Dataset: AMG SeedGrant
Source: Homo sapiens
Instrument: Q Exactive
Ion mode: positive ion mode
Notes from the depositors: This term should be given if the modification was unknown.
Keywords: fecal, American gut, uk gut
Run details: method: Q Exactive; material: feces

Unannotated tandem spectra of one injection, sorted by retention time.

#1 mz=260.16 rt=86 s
[84.081:286]
[86.097:759]
[101.071:546]
[129.066:595]
[129.102:315]
[132.102:1000]
[143.118:315]
[147.113:297]
[242.150:434]
[243.134:235]

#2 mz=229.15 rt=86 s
[86.097:486]
[116.071:1000]
[183.113:54]
[211.108:24]

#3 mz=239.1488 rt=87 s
[89.060:1000]
[133.086:599]
[151.096:54]
[177.112:68]
[195.122:40]
[239.149:192]

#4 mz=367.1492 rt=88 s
[156.081:91]
[188.071:324]
[201.123:278]
[229.097:754]
[276.123:161]
[280.118:87]
[331.127:176]
[332.113:306]
[349.139:1000]
[367.150:493]

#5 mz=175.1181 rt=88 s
[87.045:161]
[112.076:24]
[116.071:324]
[118.087:85]
[126.955:21]
[129.102:78]
[130.098:101]
[148.112:114]
[158.092:133]
[175.120:1000]

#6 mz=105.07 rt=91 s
[77.039:5]
[79.055:197]
[95.050:106]
[103.055:159]
[105.070:1000]

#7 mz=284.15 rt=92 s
[89.060:185]
[133.086:263]
[151.097:25]
[177.112:58]
[239.149:1000]
[266.138:84]

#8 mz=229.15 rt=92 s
[86.097:522]
[116.071:1000]
[183.113:54]
[211.108:27]

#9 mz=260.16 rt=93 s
[84.081:379]
[86.097:794]
[101.071:590]
[129.066:633]
[129.102:429]
[132.102:1000]
[147.113:359]
[197.128:239]
[242.150:437]
[243.134:264]

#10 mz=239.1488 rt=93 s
[89.060:1000]
[133.086:625]
[151.096:50]
[177.112:80]
[195.123:46]
[239.149:192]

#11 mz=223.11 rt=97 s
[84.081:36]
[86.097:31]
[89.060:47]
[120.081:799]
[133.086:31]
[166.086:1000]
[177.102:357]
[186.090:71]
[206.117:37]
[223.108:135]

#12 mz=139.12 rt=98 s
[91.023:105]
[93.070:49]
[104.031:175]
[113.036:286]
[115.970:246]
[117.039:109]
[119.002:94]
[121.029:52]
[126.044:697]
[139.123:1000]

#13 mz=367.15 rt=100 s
[144.080:99]
[188.070:399]
[201.123:164]
[229.097:855]
[258.113:130]
[276.123:193]
[331.129:224]
[332.113:357]
[349.139:1000]
[367.149:407]

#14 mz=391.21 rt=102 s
[113.133:24]
[149.023:1000]
[167.034:241]
[230.139:23]
[279.158:25]
[307.165:55]
[355.186:105]
[373.198:41]
[391.206:48]

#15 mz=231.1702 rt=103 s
[86.097:1000]
[118.086:42]
[132.102:120]
[185.165:116]
[231.170:289]

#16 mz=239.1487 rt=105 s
[89.060:1000]
[133.086:630]
[151.097:53]
[177.112:82]
[195.122:41]
[239.149:180]

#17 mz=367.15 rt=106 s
[188.071:450]
[201.123:170]
[229.097:785]
[258.114:123]
[276.122:209]
[280.119:119]
[331.128:198]
[332.113:336]
[349.139:1000]
[367.149:658]

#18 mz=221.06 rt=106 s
[89.060:41]
[133.086:22]
[137.046:94]
[175.087:31]
[185.082:50]
[186.090:123]
[193.017:21]
[204.123:6]
[211.028:25]
[221.059:1000]

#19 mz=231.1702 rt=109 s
[86.097:1000]
[118.086:43]
[132.102:104]
[185.165:112]
[231.170:264]

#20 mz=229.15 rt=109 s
[86.097:441]
[116.071:1000]

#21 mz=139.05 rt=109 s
[91.023:129]
[104.031:253]
[113.036:366]
[113.964:66]
[115.970:234]
[117.039:146]
[119.002:109]
[122.096:82]
[126.044:1000]
[139.051:722]

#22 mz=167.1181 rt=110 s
[80.050:53]
[84.960:132]
[108.045:133]
[120.081:97]
[121.084:73]
[122.097:1000]
[125.071:181]
[139.123:279]
[150.091:397]
[167.118:471]

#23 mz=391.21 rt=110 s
[113.133:22]
[149.023:1000]
[167.034:255]
[229.154:25]
[230.138:44]
[279.159:23]
[307.165:104]
[355.186:165]
[373.197:80]
[391.208:75]

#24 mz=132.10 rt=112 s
[86.097:1000]
[90.948:62]
[113.964:101]
[115.023:21]
[122.019:26]
[132.102:147]

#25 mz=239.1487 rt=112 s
[89.060:1000]
[133.086:612]
[151.097:42]
[177.112:66]
[195.123:33]
[239.149:212]

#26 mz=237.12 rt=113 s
[86.097:37]
[87.045:28]
[120.081:379]
[153.041:47]
[166.086:1000]
[191.117:83]
[213.922:96]
[220.133:25]
[237.123:140]

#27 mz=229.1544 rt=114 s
[86.097:456]
[116.071:1000]
[229.155:261]

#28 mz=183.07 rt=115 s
[90.948:55]
[113.964:980]
[122.097:34]
[123.044:204]
[131.974:443]
[137.060:846]
[141.959:362]
[159.969:361]
[165.055:1000]
[177.957:37]

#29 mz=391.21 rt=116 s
[113.133:20]
[149.023:1000]
[167.034:244]
[229.155:35]
[230.138:54]
[307.165:137]
[355.186:242]
[373.197:95]
[391.207:113]

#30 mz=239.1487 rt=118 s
[89.060:1000]
[133.086:615]
[151.096:55]
[177.112:66]
[195.123:49]
[239.149:183]

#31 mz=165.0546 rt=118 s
[81.070:20]
[109.065:36]
[118.963:21]
[119.049:32]
[123.044:287]
[137.060:1000]
[141.978:132]
[147.044:24]
[165.055:674]

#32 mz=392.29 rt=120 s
[149.023:1000]
[150.027:513]
[167.034:236]
[168.037:123]
[189.123:37]
[230.159:32]
[231.142:55]
[308.168:179]
[356.189:286]
[374.201:130]

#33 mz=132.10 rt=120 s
[86.097:1000]
[90.948:97]
[113.964:123]
[122.019:44]
[132.102:202]

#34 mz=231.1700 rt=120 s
[86.097:1000]
[116.071:28]
[117.074:27]
[118.075:34]
[118.086:57]
[132.102:144]
[185.165:115]
[231.171:311]

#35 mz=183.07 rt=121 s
[113.964:273]
[123.044:179]
[131.974:112]
[137.060:786]
[141.959:96]
[159.969:101]
[165.055:1000]

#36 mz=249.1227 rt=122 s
[84.082:64]
[120.081:91]
[144.081:91]
[158.096:285]
[172.076:145]
[188.071:99]
[214.086:310]
[231.113:350]
[232.097:1000]
[249.123:249]

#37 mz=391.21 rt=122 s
[113.133:24]
[149.023:1000]
[167.034:260]
[229.154:50]
[230.138:66]
[279.159:25]
[307.165:185]
[355.186:319]
[373.197:136]
[391.207:133]

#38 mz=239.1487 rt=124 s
[89.060:1000]
[107.071:25]
[133.086:667]
[151.096:44]
[177.112:76]
[195.122:43]
[239.149:189]

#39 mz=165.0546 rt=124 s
[109.065:34]
[123.044:249]
[137.060:1000]
[141.978:34]
[165.055:683]

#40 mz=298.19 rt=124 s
[87.044:39]
[89.060:43]
[103.039:122]
[131.070:43]
[133.086:85]
[136.062:1000]
[163.042:32]
[207.123:109]
[235.118:92]
[253.128:427]

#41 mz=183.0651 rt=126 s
[113.964:185]
[123.044:172]
[131.974:64]
[137.060:756]
[141.958:66]
[159.969:56]
[165.055:1000]

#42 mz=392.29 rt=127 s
[126.055:80]
[149.023:1000]
[150.027:548]
[167.034:266]
[168.037:122]
[189.124:67]
[231.143:54]
[308.168:236]
[356.189:494]
[374.200:183]

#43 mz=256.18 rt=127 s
[89.060:481]
[133.086:510]
[151.096:51]
[177.112:96]
[195.123:44]
[228.182:30]
[239.149:1000]

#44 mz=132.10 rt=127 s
[86.060:20]
[86.097:1000]
[90.948:115]
[108.959:24]
[113.964:182]
[122.020:30]
[132.102:220]

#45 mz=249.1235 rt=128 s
[84.081:50]
[144.081:98]
[158.096:340]
[168.081:66]
[172.076:159]
[188.070:89]
[214.086:344]
[231.113:354]
[232.097:1000]
[249.123:242]

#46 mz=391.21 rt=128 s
[116.071:38]
[149.023:1000]
[167.034:249]
[229.154:84]
[230.138:107]
[307.165:299]
[337.176:26]
[355.186:485]
[373.197:211]
[391.207:200]

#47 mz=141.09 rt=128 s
[79.055:144]
[81.070:1000]
[95.086:566]
[99.081:48]
[105.070:86]
[116.966:45]
[117.966:139]
[123.081:487]
[126.972:76]
[141.091:484]

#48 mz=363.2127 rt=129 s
[150.091:69]
[164.107:66]
[186.112:54]
[200.128:61]
[231.170:68]
[263.175:58]
[309.181:1000]
[327.191:217]
[345.202:268]
[363.211:161]

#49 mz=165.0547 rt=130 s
[109.065:35]
[123.044:251]
[137.060:1000]
[141.979:33]
[165.055:695]

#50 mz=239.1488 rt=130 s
[89.060:1000]
[107.070:29]
[133.086:593]
[151.097:60]
[177.112:73]
[195.123:33]
[239.149:185]

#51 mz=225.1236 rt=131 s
[84.081:75]
[130.086:66]
[134.096:489]
[161.107:1000]
[179.118:153]
[184.005:39]
[197.128:307]
[202.016:66]
[225.123:307]

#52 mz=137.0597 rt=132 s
[79.055:34]
[81.070:125]
[91.055:123]
[93.070:12]
[95.050:29]
[95.086:9]
[109.065:200]
[110.035:9]
[119.049:81]
[137.060:1000]

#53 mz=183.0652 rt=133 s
[113.964:92]
[123.044:173]
[131.974:32]
[137.060:792]
[141.958:33]
[159.969:26]
[165.055:1000]

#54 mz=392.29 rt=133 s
[126.055:89]
[149.023:1000]
[150.027:505]
[167.034:276]
[168.037:109]
[189.123:100]
[231.142:96]
[308.168:452]
[356.189:792]
[374.200:304]

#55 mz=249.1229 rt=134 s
[130.065:53]
[144.081:104]
[158.096:361]
[168.081:61]
[172.076:171]
[188.070:123]
[214.086:407]
[231.113:406]
[232.097:1000]
[249.123:198]

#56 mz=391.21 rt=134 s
[116.071:63]
[149.023:1000]
[167.034:264]
[229.154:128]
[230.139:181]
[307.165:501]
[337.176:48]
[355.186:831]
[373.197:341]
[391.207:352]

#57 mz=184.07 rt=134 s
[113.964:35]
[123.044:43]
[124.048:145]
[137.060:96]
[138.063:708]
[166.058:1000]

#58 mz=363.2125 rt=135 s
[150.091:68]
[164.107:54]
[186.112:76]
[231.170:62]
[263.175:61]
[281.186:54]
[309.180:1000]
[327.191:206]
[345.202:244]
[363.211:151]

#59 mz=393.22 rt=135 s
[149.023:59]
[150.091:55]
[210.112:82]
[216.123:59]
[231.170:133]
[309.181:1000]
[339.191:201]
[357.201:540]
[375.212:330]
[393.219:252]

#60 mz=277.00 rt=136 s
[120.081:39]
[141.979:53]
[166.086:63]
[188.071:47]
[209.997:103]
[235.975:72]
[253.987:1000]
[259.116:93]
[271.997:957]
[277.003:41]

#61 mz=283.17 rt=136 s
[89.060:1000]
[107.071:29]
[133.086:733]
[177.112:187]
[195.123:40]
[236.985:51]
[237.123:43]
[239.149:43]
[254.995:47]
[283.174:286]

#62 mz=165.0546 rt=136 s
[109.065:34]
[123.044:234]
[137.060:1000]
[165.055:713]

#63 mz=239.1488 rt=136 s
[89.060:1000]
[107.071:32]
[133.086:627]
[151.097:48]
[177.112:85]
[195.123:38]
[239.148:165]

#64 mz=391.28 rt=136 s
[116.071:63]
[149.023:1000]
[164.107:34]
[167.034:256]
[229.154:131]
[230.138:168]
[307.165:508]
[337.176:49]
[355.186:823]
[373.197:329]

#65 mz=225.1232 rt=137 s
[84.081:71]
[130.086:60]
[134.096:490]
[161.107:1000]
[179.118:171]
[197.128:303]
[225.123:268]

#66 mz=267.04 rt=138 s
[90.948:47]
[113.964:1000]
[120.081:38]
[131.974:464]
[166.086:37]
[172.005:90]
[226.016:70]
[239.022:67]
[244.027:221]
[257.033:55]

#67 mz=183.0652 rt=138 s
[113.964:118]
[123.044:171]
[131.974:34]
[137.060:779]
[141.959:39]
[159.969:38]
[165.055:1000]

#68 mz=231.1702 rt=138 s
[84.081:21]
[86.097:1000]
[115.087:44]
[118.086:48]
[129.102:33]
[132.102:477]
[167.070:42]
[185.165:199]
[213.159:30]
[231.170:946]

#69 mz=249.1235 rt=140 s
[84.081:178]
[102.055:117]
[104.053:241]
[120.081:327]
[158.096:284]
[172.075:151]
[214.087:340]
[231.113:364]
[232.096:1000]
[249.124:409]

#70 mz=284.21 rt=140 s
[89.060:829]
[90.063:338]
[133.086:681]
[134.089:346]
[177.112:123]
[178.116:141]
[190.086:75]
[238.088:54]
[239.149:1000]
[284.206:57]

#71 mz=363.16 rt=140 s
[150.091:79]
[164.107:68]
[186.112:62]
[263.175:79]
[281.186:58]
[297.181:61]
[309.180:1000]
[327.191:199]
[345.202:279]
[363.163:968]

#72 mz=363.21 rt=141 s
[150.091:75]
[186.112:71]
[231.170:65]
[263.175:67]
[297.180:64]
[305.158:62]
[309.180:1000]
[327.191:199]
[345.202:260]
[363.210:188]

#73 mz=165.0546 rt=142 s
[109.065:40]
[118.963:33]
[123.044:252]
[137.060:1000]
[141.979:134]
[165.055:710]

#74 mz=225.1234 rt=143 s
[84.081:129]
[86.097:54]
[130.086:103]
[134.096:503]
[161.107:1000]
[179.070:47]
[179.118:216]
[197.128:302]
[202.120:43]
[225.124:337]

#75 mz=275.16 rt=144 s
[84.045:115]
[101.071:172]
[111.081:1000]
[128.107:154]
[129.066:510]
[130.050:417]
[147.076:545]
[239.139:123]
[240.123:153]
[257.149:845]

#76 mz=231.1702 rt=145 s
[84.045:25]
[84.081:66]
[86.097:1000]
[115.040:27]
[118.087:48]
[129.102:58]
[132.102:180]
[185.165:113]
[195.066:25]
[231.170:414]

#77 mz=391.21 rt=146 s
[113.133:29]
[116.071:31]
[149.023:1000]
[167.034:274]
[229.154:50]
[230.139:69]
[307.165:202]
[355.186:347]
[373.197:139]
[391.207:144]

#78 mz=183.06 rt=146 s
[90.948:53]
[113.964:1000]
[123.044:142]
[124.076:284]
[131.974:385]
[137.060:559]
[141.959:352]
[159.969:329]
[165.054:739]
[166.086:178]

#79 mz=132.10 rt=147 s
[86.061:29]
[86.097:1000]
[90.948:141]
[99.004:26]
[113.964:234]
[114.055:33]
[122.020:56]
[132.102:127]

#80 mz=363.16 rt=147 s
[150.091:80]
[186.112:84]
[231.171:49]
[281.186:57]
[297.180:44]
[305.157:42]
[309.181:871]
[327.191:133]
[345.202:206]
[363.163:1000]

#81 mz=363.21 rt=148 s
[150.091:101]
[186.112:102]
[231.170:61]
[281.186:83]
[297.180:59]
[299.197:49]
[309.180:1000]
[327.191:161]
[345.202:247]
[363.210:180]

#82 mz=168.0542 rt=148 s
[116.966:198]
[126.044:451]
[139.052:1000]
[139.982:193]
[144.961:101]
[146.041:385]
[148.057:243]
[150.055:120]
[155.047:96]
[168.054:966]

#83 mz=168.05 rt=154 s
[117.039:67]
[123.081:94]
[126.044:392]
[126.091:68]
[139.052:1000]
[139.982:69]
[146.041:178]
[148.057:167]
[150.055:80]
[155.047:72]

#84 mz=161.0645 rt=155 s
[113.036:27]
[114.972:48]
[117.039:26]
[120.081:40]
[126.044:194]
[137.987:165]
[139.051:503]
[148.039:29]
[148.057:107]
[161.065:1000]

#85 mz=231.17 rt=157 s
[84.081:89]
[86.097:1000]
[115.039:121]
[128.107:32]
[129.102:81]
[132.102:143]
[144.081:55]
[147.113:50]
[185.165:108]
[231.171:222]

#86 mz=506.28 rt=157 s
[89.060:259]
[133.086:335]
[177.112:110]
[215.139:43]
[221.139:25]
[239.150:26]
[283.175:27]
[327.201:1000]
[452.244:31]

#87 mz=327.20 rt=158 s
[87.044:22]
[89.060:1000]
[116.071:30]
[133.086:923]
[177.112:296]
[195.122:22]
[221.138:40]
[239.149:52]
[283.175:46]
[327.201:472]

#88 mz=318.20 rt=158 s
[86.097:180]
[87.056:45]
[114.092:25]
[116.071:25]
[118.086:35]
[132.102:124]
[159.113:896]
[173.128:1000]
[187.108:613]
[201.123:513]

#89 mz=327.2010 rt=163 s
[87.045:23]
[89.060:1000]
[133.086:911]
[177.112:263]
[221.138:47]
[239.148:41]
[283.175:46]
[327.201:483]

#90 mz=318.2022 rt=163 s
[86.097:118]
[87.056:40]
[114.091:26]
[132.102:88]
[159.113:1000]
[173.128:499]
[187.108:607]
[201.123:305]
[231.170:35]
[318.203:38]

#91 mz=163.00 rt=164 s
[80.946:100]
[84.081:24]
[89.039:21]
[98.956:35]
[116.966:336]
[117.034:24]
[135.044:90]
[135.081:36]
[139.982:1000]
[145.028:75]

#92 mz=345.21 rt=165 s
[89.060:400]
[90.063:156]
[133.086:366]
[134.089:242]
[177.112:92]
[178.115:110]
[186.124:39]
[200.139:39]
[284.178:35]
[328.205:1000]

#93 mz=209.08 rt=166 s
[86.097:70]
[123.044:165]
[135.080:42]
[149.060:1000]
[149.096:77]
[151.112:57]
[163.075:331]
[167.143:85]
[191.070:253]
[209.080:103]

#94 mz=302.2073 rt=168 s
[86.097:459]
[118.086:76]
[132.102:150]
[143.118:999]
[157.134:1000]
[171.113:876]
[185.128:782]
[203.139:79]
[231.170:113]
[302.208:88]

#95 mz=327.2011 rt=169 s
[87.045:36]
[89.060:996]
[133.086:1000]
[177.112:265]
[221.139:50]
[239.148:47]
[283.175:50]
[327.201:529]

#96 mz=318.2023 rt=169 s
[86.097:176]
[87.056:44]
[118.086:49]
[132.102:75]
[159.113:1000]
[173.128:734]
[187.108:711]
[201.123:472]
[219.134:53]
[318.204:49]

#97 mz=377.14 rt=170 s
[86.097:87]
[164.107:104]
[166.123:67]
[200.125:78]
[277.191:64]
[319.136:89]
[323.196:950]
[341.207:182]
[359.218:222]
[377.141:1000]

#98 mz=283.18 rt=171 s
[84.081:24]
[87.045:20]
[89.060:1000]
[133.086:688]
[146.060:29]
[177.112:227]
[188.071:151]
[195.122:42]
[239.149:37]

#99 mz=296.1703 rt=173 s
[89.060:394]
[103.039:1000]
[131.070:273]
[133.086:208]
[177.112:231]
[191.091:211]
[251.149:285]
[269.159:210]
[279.144:845]
[296.169:838]

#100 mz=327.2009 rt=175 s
[87.045:27]
[89.060:1000]
[133.086:976]
[177.112:275]
[221.138:38]
[239.149:55]
[283.175:49]
[327.201:522]

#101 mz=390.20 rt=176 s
[89.060:444]
[90.063:127]
[133.086:393]
[134.089:157]
[135.090:135]
[177.112:124]
[178.115:82]
[179.117:97]
[205.091:154]
[373.233:1000]

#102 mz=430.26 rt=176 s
[86.098:104]
[89.061:237]
[103.041:391]
[133.086:366]
[147.065:91]
[177.112:201]
[191.091:94]
[235.117:97]
[385.207:1000]
[430.264:921]

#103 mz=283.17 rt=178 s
[84.081:34]
[86.097:39]
[87.045:45]
[89.060:1000]
[133.086:671]
[177.112:230]
[195.122:44]
[219.136:32]
[239.150:36]
[283.172:203]

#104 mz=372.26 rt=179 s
[89.060:1000]
[90.064:300]
[133.086:782]
[134.089:387]
[177.112:269]
[178.115:196]
[221.139:39]
[284.179:36]
[327.201:350]
[328.204:50]

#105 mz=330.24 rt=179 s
[86.097:475]
[136.076:74]
[137.079:55]
[171.149:68]
[185.165:994]
[213.160:1000]
[217.154:75]
[231.170:117]
[249.117:155]
[330.238:96]

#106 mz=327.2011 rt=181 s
[87.045:25]
[89.060:1000]
[133.086:917]
[177.112:280]
[221.139:33]
[239.149:39]
[283.175:47]
[327.201:541]

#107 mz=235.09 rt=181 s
[89.060:129]
[138.032:546]
[147.038:310]
[160.045:766]
[182.059:559]
[191.064:51]
[204.072:405]
[205.015:80]
[213.077:275]
[235.090:1000]

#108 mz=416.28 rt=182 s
[87.045:46]
[89.060:1000]
[90.063:263]
[133.086:791]
[134.089:370]
[177.112:227]
[178.115:178]
[221.139:37]
[222.141:38]
[372.231:42]

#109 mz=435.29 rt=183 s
[89.060:501]
[90.064:184]
[133.086:406]
[134.089:254]
[135.090:152]
[177.112:87]
[178.116:105]
[227.104:158]
[418.262:1000]
[435.288:119]

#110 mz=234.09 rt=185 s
[139.052:70]
[152.059:72]
[161.065:243]
[174.072:77]
[181.062:96]
[183.078:414]
[196.086:73]
[205.091:451]
[212.080:94]
[234.093:1000]

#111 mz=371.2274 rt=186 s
[87.044:34]
[89.060:1000]
[131.070:21]
[133.086:925]
[177.112:339]
[221.138:49]
[239.149:22]
[283.174:62]
[327.201:48]
[371.227:452]

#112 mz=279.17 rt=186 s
[86.097:1000]
[120.081:632]
[132.102:34]
[149.023:62]
[166.086:91]
[233.100:132]
[233.165:65]
[279.170:261]

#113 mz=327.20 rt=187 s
[86.097:43]
[87.044:43]
[89.060:1000]
[133.086:927]
[177.112:284]
[221.139:35]
[239.149:54]
[283.096:22]
[283.175:46]
[327.200:479]

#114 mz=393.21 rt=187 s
[86.097:43]
[128.107:81]
[149.023:14]
[231.170:58]
[273.181:165]
[309.180:127]
[339.191:27]
[357.202:76]
[375.212:45]
[393.209:1000]

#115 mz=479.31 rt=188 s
[89.060:599]
[90.063:220]
[91.064:115]
[133.086:468]
[134.089:288]
[135.090:173]
[177.112:138]
[249.117:290]
[462.288:1000]
[479.314:235]

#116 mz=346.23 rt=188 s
[86.097:193]
[101.071:43]
[132.102:48]
[136.076:29]
[165.054:23]
[182.081:52]
[187.144:1000]
[215.139:629]
[233.149:71]
[346.234:71]

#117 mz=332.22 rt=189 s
[86.097:171]
[87.056:22]
[132.102:66]
[173.128:1000]
[201.123:566]
[245.186:22]
[332.218:37]

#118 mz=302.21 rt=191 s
[75.056:22]
[86.097:419]
[132.102:248]
[143.118:1000]
[159.092:26]
[171.113:524]
[189.123:39]
[285.124:40]
[302.207:46]
